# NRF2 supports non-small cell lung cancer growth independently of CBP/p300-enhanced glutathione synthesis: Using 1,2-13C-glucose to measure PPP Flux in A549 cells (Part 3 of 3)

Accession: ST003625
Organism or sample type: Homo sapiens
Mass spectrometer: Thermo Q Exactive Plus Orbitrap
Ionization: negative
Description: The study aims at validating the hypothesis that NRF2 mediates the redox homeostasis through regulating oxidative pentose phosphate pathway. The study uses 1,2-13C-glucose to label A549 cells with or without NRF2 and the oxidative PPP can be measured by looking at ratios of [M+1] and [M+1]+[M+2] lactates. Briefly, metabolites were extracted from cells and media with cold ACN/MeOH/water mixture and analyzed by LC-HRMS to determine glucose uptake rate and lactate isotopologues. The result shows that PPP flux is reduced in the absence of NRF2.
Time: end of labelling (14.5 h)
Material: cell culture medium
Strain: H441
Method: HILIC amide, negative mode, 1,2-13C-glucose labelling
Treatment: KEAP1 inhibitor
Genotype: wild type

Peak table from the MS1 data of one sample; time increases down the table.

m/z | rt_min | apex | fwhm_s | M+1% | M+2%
125.899 | 2.53 | 1.6e5 | 2 | - | -
134.894 | 2.54 | 5.5e5 | 3 | - | -
249.101 | 2.54 | 3.4e5 | 13 | - | -
153.030 | 2.55 | 1.1e5 | 7 | - | -
134.894 | 2.57 | 1.1e6 | 9 | - | -
248.952 | 2.57 | 8.3e4 | 14 | - | -
209.948 | 2.57 | 7.4e4 | 1 | - | -
118.926 | 2.58 | 1.7e5 | 26 | - | -
116.933 | 2.58 | 2.0e5 | 3 | - | -
173.081 | 2.59 | 8.7e4 | 4 | - | -
157.036 | 2.59 | 9.3e5 | 4 | 6 | -
220.032 | 2.59 | 1.3e5 | 4 | - | -
114.030 | 2.60 | 7.2e4 | 3 | - | -
119.016 | 2.60 | 1.1e6 | 3 | - | -
357.062 | 2.60 | 2.3e5 | 3 | 26 | -
125.899 | 2.60 | 1.1e5 | 4 | - | -
229.144 | 2.60 | 7.5e4 | 5 | - | -
215.023 | 2.61 | 5.3e5 | 5 | - | -
242.043 | 2.61 | 3.3e5 | 24 | - | -
185.081 | 2.61 | 7.1e4 | 15 | - | -
179.046 | 2.61 | 7.1e4 | 5 | - | -
267.233 | 2.61 | 7.3e4 | 12 | - | -
131.025 | 2.61 | 7.7e4 | 3 | - | -
106.040 | 2.62 | 1.7e5 | 23 | - | -
181.071 | 2.62 | 1.6e5 | 4 | - | -
119.016 | 2.63 | 1.2e6 | 3 | - | -
123.901 | 2.63 | 3.3e5 | 11 | - | -
125.899 | 2.63 | 1.2e5 | 3 | - | -
121.049 | 2.63 | 7.6e4 | 3 | - | -
136.891 | 2.64 | 3.6e5 | 5 | - | -
171.831 | 2.64 | 2.2e5 | 3 | - | -
116.933 | 2.64 | 2.1e5 | 3 | - | -
217.020 | 2.64 | 1.8e5 | 6 | - | -
275.036 | 2.64 | 9.0e4 | 5 | - | -
127.000 | 2.65 | 1.1e6 | 6 | - | -
248.843 | 2.65 | 2.2e5 | 2 | - | -
125.899 | 2.65 | 1.3e5 | 3 | - | -
286.912 | 2.65 | 3.4e5 | 52 | - | -
300.182 | 2.65 | 2.4e5 | 3 | 19 | -
136.060 | 2.65 | 6.0e5 | 3 | - | -
116.971 | 2.65 | 1.5e5 | 13 | - | -
130.991 | 2.66 | 9.1e5 | 1 | - | -
248.849 | 2.66 | 2.4e5 | 2 | - | -
131.070 | 2.66 | 1.1e5 | 4 | - | -
288.909 | 2.67 | 1.8e5 | 48 | - | -
187.060 | 2.67 | 1.2e5 | 5 | - | -
91.029 | 2.68 | 5.6e5 | 8 | - | -
127.000 | 2.68 | 1.1e6 | 3 | - | -
215.067 | 2.69 | 5.3e5 | 9 | - | -
129.091 | 2.69 | 3.1e5 | 5 | - | -
62.003 | 2.69 | 1.9e5 | 10 | - | -
326.092 | 2.69 | 1.0e5 | 5 | - | -
239.201 | 2.69 | 9.4e4 | 8 | - | -
119.016 | 2.69 | 1.2e6 | 5 | - | -
135.970 | 2.69 | 7.4e5 | 24 | - | -
95.951 | 2.69 | 1.9e5 | 13 | - | -
300.067 | 2.69 | 9.7e4 | 7 | - | -
248.994 | 2.69 | 8.2e4 | 9 | - | -
171.077 | 2.70 | 1.3e5 | 5 | - | -
216.070 | 2.70 | 8.6e4 | 4 | - | -
292.891 | 2.70 | 8.0e4 | 11 | - | -
151.025 | 2.71 | 8.3e5 | 3 | - | -
298.070 | 2.71 | 2.4e5 | 6 | - | -
214.021 | 2.71 | 1.2e5 | 3 | - | -
125.899 | 2.71 | 1.1e5 | 2 | - | -
325.089 | 2.71 | 5.1e5 | 6 | - | -
103.039 | 2.72 | 2.8e5 | 3 | - | -
292.946 | 2.72 | 1.2e5 | 7 | - | -
248.845 | 2.72 | 3.0e5 | 7 | - | -
116.933 | 2.72 | 2.2e5 | 5 | - | -
127.000 | 2.73 | 1.1e6 | 3 | - | -
130.991 | 2.73 | 8.2e5 | 14 | - | -
299.006 | 2.73 | 1.0e5 | 6 | - | -
119.016 | 2.74 | 1.1e6 | 2 | - | -
127.000 | 2.74 | 1.1e6 | 2 | - | -
125.899 | 2.74 | 1.4e5 | 2 | - | -
189.040 | 2.74 | 1.4e5 | 3 | - | -
256.961 | 2.76 | 1.3e5 | 12 | - | -
172.097 | 2.76 | 2.0e5 | 3 | - | -
249.103 | 2.77 | 2.0e5 | 3 | - | -
62.003 | 2.77 | 1.4e5 | 3 | - | -
116.971 | 2.78 | 1.3e5 | 4 | - | -
99.924 | 2.78 | 9.3e4 | 20 | - | -
251.059 | 2.78 | 8.4e4 | 5 | - | -
117.927 | 2.79 | 6.8e5 | 36 | - | -
202.987 | 2.79 | 1.3e6 | 6 | - | -
112.984 | 2.79 | 5.7e5 | 98 | - | -
125.899 | 2.79 | 1.1e5 | 5 | - | -
101.933 | 2.79 | 7.6e4 | 3 | - | -
119.016 | 2.80 | 9.9e5 | 1 | - | -
140.985 | 2.80 | 7.6e5 | 4 | - | -
225.113 | 2.80 | 4.3e5 | 4 | 13 | -
188.971 | 2.80 | 3.2e5 | 3 | - | -
144.922 | 2.80 | 1.6e5 | 3 | - | -
115.920 | 2.80 | 1.3e5 | 3 | - | -
165.022 | 2.80 | 1.3e5 | 18 | - | -
100.932 | 2.80 | 4.7e5 | 3 | - | -
95.975 | 2.80 | 1.2e5 | 3 | - | -
142.040 | 2.80 | 8.1e4 | 6 | - | -
142.974 | 2.81 | 1.6e5 | 8 | - | -
248.849 | 2.82 | 2.1e5 | 2 | - | -
62.003 | 2.82 | 1.9e5 | 2 | - | -
117.927 | 2.84 | 7.3e5 | 3 | - | -
133.060 | 2.84 | 3.6e5 | 2 | - | -
220.045 | 2.84 | 1.4e5 | 2 | - | -
86.023 | 2.84 | 1.2e5 | 14 | - | -
309.033 | 2.84 | 1.0e5 | 2 | - | -
134.063 | 2.85 | 3.5e5 | 3 | - | -
132.057 | 2.85 | 3.5e5 | 3 | - | -
125.899 | 2.85 | 1.2e5 | 2 | - | -
88.039 | 2.85 | 1.0e5 | 3 | - | -
130.050 | 2.85 | 9.3e4 | 3 | - | -
234.993 | 2.85 | 8.1e4 | 2 | - | -
129.018 | 2.85 | 7.6e4 | 3 | - | -
92.033 | 2.85 | 5.5e5 | 1 | - | -
249.097 | 2.85 | 2.1e5 | 2 | - | -
176.008 | 2.85 | 9.7e4 | 13 | - | -
245.975 | 2.85 | 7.5e4 | 7 | - | -
249.020 | 2.86 | 1.1e5 | 5 | - | -
116.034 | 2.86 | 9.1e4 | 3 | - | -
217.070 | 2.86 | 7.2e4 | 3 | - | -
248.952 | 2.86 | 7.0e4 | 5 | - | -
179.037 | 2.87 | 9.3e5 | 30 | - | -
248.846 | 2.87 | 2.8e5 | 24 | - | -
171.946 | 2.87 | 2.3e5 | 15 | - | -
189.048 | 2.87 | 2.2e5 | 7 | - | -
129.029 | 2.87 | 1.8e5 | 13 | - | -
125.899 | 2.87 | 1.2e5 | 1 | - | -
157.011 | 2.87 | 8.5e4 | 9 | - | -
221.012 | 2.87 | 8.4e4 | 8 | - | -
117.927 | 2.87 | 7.3e5 | 1 | - | -
187.041 | 2.87 | 2.0e5 | 5 | - | -
146.982 | 2.87 | 1.0e5 | 10 | - | -
134.894 | 2.88 | 5.3e5 | 31 | - | -
123.901 | 2.88 | 4.3e5 | 15 | - | -
203.044 | 2.88 | 2.8e5 | 11 | 14 | 28
144.029 | 2.88 | 2.7e5 | 12 | - | -
157.050 | 2.88 | 9.5e4 | 2 | - | -
243.968 | 2.88 | 9.0e4 | 4 | - | -
173.033 | 2.88 | 2.1e5 | 16 | - | -
174.001 | 2.88 | 2.0e5 | 10 | - | -
93.034 | 2.88 | 1.0e5 | 14 | - | -
126.019 | 2.88 | 8.0e4 | 6 | - | -
95.980 | 2.88 | 1.0e5 | 5 | - | -
287.912 | 2.89 | 8.9e4 | 6 | - | -
127.000 | 2.90 | 1.2e6 | 5 | - | -
171.027 | 2.90 | 3.6e5 | 17 | 15 | -
185.012 | 2.90 | 9.4e4 | 12 | - | -
128.009 | 2.90 | 7.9e4 | 4 | - | -
99.008 | 2.91 | 1.1e5 | 13 | - | -
249.103 | 2.91 | 2.0e5 | 5 | - | -
125.899 | 2.91 | 1.4e5 | 4 | - | -
201.037 | 2.91 | 2.5e5 | 9 | - | -
227.059 | 2.92 | 1.0e5 | 8 | - | -
264.996 | 2.92 | 1.0e5 | 10 | - | -
325.311 | 2.92 | 8.9e4 | 15 | - | -
116.933 | 2.93 | 2.2e5 | 10 | - | -
247.013 | 2.93 | 2.1e5 | 14 | - | -
127.000 | 2.93 | 1.2e6 | 3 | - | -
91.028 | 2.93 | 2.4e5 | 3 | - | -
248.956 | 2.93 | 1.3e5 | 12 | - | -
116.971 | 2.94 | 9.4e4 | 5 | - | -
130.991 | 2.94 | 6.1e5 | 3 | - | -
215.128 | 2.94 | 1.2e5 | 2 | - | -
211.170 | 2.94 | 9.3e4 | 19 | - | -
60.031 | 2.95 | 1.5e5 | 6 | - | -
145.050 | 2.95 | 2.2e5 | 5 | - | -
281.099 | 2.95 | 1.6e5 | 3 | - | -
99.924 | 2.95 | 1.3e5 | 13 | - | -
119.016 | 2.96 | 1.2e6 | 1 | - | -
218.103 | 2.96 | 4.9e5 | 2 | 10 | -
155.070 | 2.96 | 7.5e4 | 9 | - | -
281.983 | 2.96 | 7.4e4 | 2 | - | -
183.015 | 2.96 | 2.4e5 | 3 | - | -
190.883 | 2.96 | 1.3e5 | 65 | - | -
117.927 | 2.97 | 8.6e5 | 6 | - | -
262.989 | 2.97 | 1.7e5 | 16 | - | -
317.124 | 2.97 | 9.4e4 | 2 | - | -
119.016 | 2.97 | 1.3e6 | 4 | - | -
289.102 | 2.97 | 5.8e5 | 3 | 20 | -
333.091 | 2.97 | 2.8e5 | 2 | 15 | -
127.947 | 2.99 | 8.1e4 | 9 | - | -
307.112 | 3.00 | 4.1e5 | 3 | 21 | -
249.104 | 3.00 | 1.8e5 | 2 | - | -
130.991 | 3.00 | 6.1e5 | 17 | - | -
116.971 | 3.00 | 1.2e5 | 2 | - | -
197.154 | 3.00 | 1.1e5 | 11 | - | -
110.035 | 3.01 | 1.6e5 | 63 | - | -
173.953 | 3.01 | 1.2e5 | 6 | - | -
92.033 | 3.01 | 3.1e5 | 6 | - | -
125.899 | 3.01 | 1.7e5 | 8 | - | -
85.003 | 3.01 | 1.1e5 | 21 | - | -
123.901 | 3.03 | 4.1e5 | 7 | - | -
114.064 | 3.04 | 1.0e5 | 2 | - | -
158.055 | 3.04 | 8.7e4 | 1 | - | -
116.971 | 3.04 | 8.2e4 | 3 | - | -
116.968 | 3.04 | 7.1e4 | 11 | - | -
159.058 | 3.04 | 6.7e5 | 2 | - | -
156.048 | 3.04 | 7.8e4 | 2 | - | -
82.029 | 3.05 | 2.0e5 | 65 | - | -
